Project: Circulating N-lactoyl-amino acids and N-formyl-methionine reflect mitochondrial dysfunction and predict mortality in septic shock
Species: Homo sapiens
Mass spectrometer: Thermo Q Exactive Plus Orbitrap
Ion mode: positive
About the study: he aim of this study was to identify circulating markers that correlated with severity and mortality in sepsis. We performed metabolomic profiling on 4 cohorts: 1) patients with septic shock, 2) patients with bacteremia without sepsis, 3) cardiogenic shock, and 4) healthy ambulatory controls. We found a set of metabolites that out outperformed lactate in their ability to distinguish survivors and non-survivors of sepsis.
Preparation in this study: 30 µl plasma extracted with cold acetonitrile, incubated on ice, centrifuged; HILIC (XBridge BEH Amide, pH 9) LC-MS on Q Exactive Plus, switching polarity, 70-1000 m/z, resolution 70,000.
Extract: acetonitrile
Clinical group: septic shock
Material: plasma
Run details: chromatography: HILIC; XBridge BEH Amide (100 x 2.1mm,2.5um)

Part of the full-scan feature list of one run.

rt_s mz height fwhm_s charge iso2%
167 247.121 1.7e6 24 1 -
167 248.168 1.1e6 19 1 -
167 135.044 4.2e5 30 - -
167 129.079 4.0e5 9 - -
167 85.028 3.1e5 8 - -
167 301.079 1.9e5 19 - -
167 183.092 1.8e5 22 - -
167 188.090 1.7e5 22 - -
167 279.097 1.6e5 19 - -
167 160.076 1.6e5 21 - -
167 122.027 1.4e5 8 - -
167 782.277 1.2e5 16 - -
167 196.060 1.2e5 22 - -
167 285.085 1.2e5 24 - -
167 374.182 1.2e5 8 - -
167 201.160 1.1e5 9 - -
167 345.227 1.1e5 23 - -
168 758.221 5.6e5 23 - -
168 115.050 4.9e5 16 - -
168 539.247 4.4e5 19 - -
168 513.124 4.3e5 23 - -
168 537.172 4.3e5 28 1 -
168 154.097 3.5e5 12 - -
168 615.388 3.5e5 19 - -
168 174.055 3.2e5 23 - -
168 142.065 2.9e5 23 - -
168 467.348 2.6e5 22 - -
168 162.058 2.3e5 22 - -
168 512.335 2.1e5 23 - -
168 535.223 2.1e5 15 - -
168 423.216 2.0e5 16 - -
168 169.076 1.8e5 23 - -
168 203.109 1.7e5 22 - -
168 134.081 1.7e5 8 - -
168 332.111 1.5e5 16 - -
168 509.160 1.5e5 15 - -
168 246.100 1.4e5 20 - -
168 194.118 1.3e5 51 - -
168 304.174 1.2e5 14 - -
168 101.071 1.2e5 50 - -
168 563.304 1.1e5 20 - -
168 234.085 1.0e5 6 - -
168 477.212 9.9e4 22 - -
169 247.118 1.5e6 23 1 -
169 570.359 1.1e6 17 1 -
169 309.121 1.1e6 23 1 -
169 592.873 8.3e5 19 1 -
169 247.091 6.6e5 22 - -
169 130.050 6.5e5 29 - -
169 517.196 4.1e5 22 - -
169 247.129 4.0e5 22 - -
169 121.028 3.8e5 22 - -
169 212.103 3.6e5 10 - -
169 143.073 3.0e5 23 - -
169 247.083 2.7e5 21 - -
169 230.082 2.5e5 24 - -
169 269.102 2.3e5 23 - -
169 158.084 2.3e5 23 - -
169 256.300 1.9e5 49 - -
169 167.074 1.6e5 9 - -
169 404.191 1.4e5 21 - -
169 269.070 1.3e5 24 - -
169 254.138 1.2e5 24 - -
169 132.987 1.2e5 10 - -
171 132.081 1.6e6 15 - -
171 198.062 4.6e5 12 - -
171 137.046 3.6e5 10 - -
171 115.054 3.2e5 23 - -
171 375.137 3.1e5 13 - -
171 231.142 2.7e5 17 - -
171 353.086 1.6e5 19 - -
171 264.134 1.4e5 16 - -
171 175.087 1.3e5 28 - -
171 107.049 1.2e5 34 - -
171 523.287 1.1e5 24 - -
172 246.978 3.8e5 15 - -
172 247.132 2.9e5 20 - -
172 531.164 2.8e5 21 1 -
172 247.152 2.7e5 24 - -
172 444.162 2.5e5 12 - -
172 211.087 2.4e5 22 - -
172 83.060 2.1e5 70 - -
172 247.062 2.0e5 20 - -
172 201.112 1.7e5 12 - -
172 553.146 1.7e5 22 - -
172 430.945 1.7e5 21 - -
172 184.076 1.6e5 24 - -
172 540.250 1.5e5 16 - -
172 202.099 1.4e5 8 - -
172 357.178 1.2e5 19 - -
172 160.089 1.2e5 19 - -
172 88.039 1.0e5 26 - -
173 170.060 9.3e5 24 1 -
173 245.092 6.7e5 23 - -
173 187.063 5.7e5 21 - -
173 270.087 3.6e5 24 - -
173 445.621 2.0e5 16 - -
173 601.146 1.8e5 14 - -
173 445.161 1.5e5 14 - -
173 261.087 1.3e5 23 - -
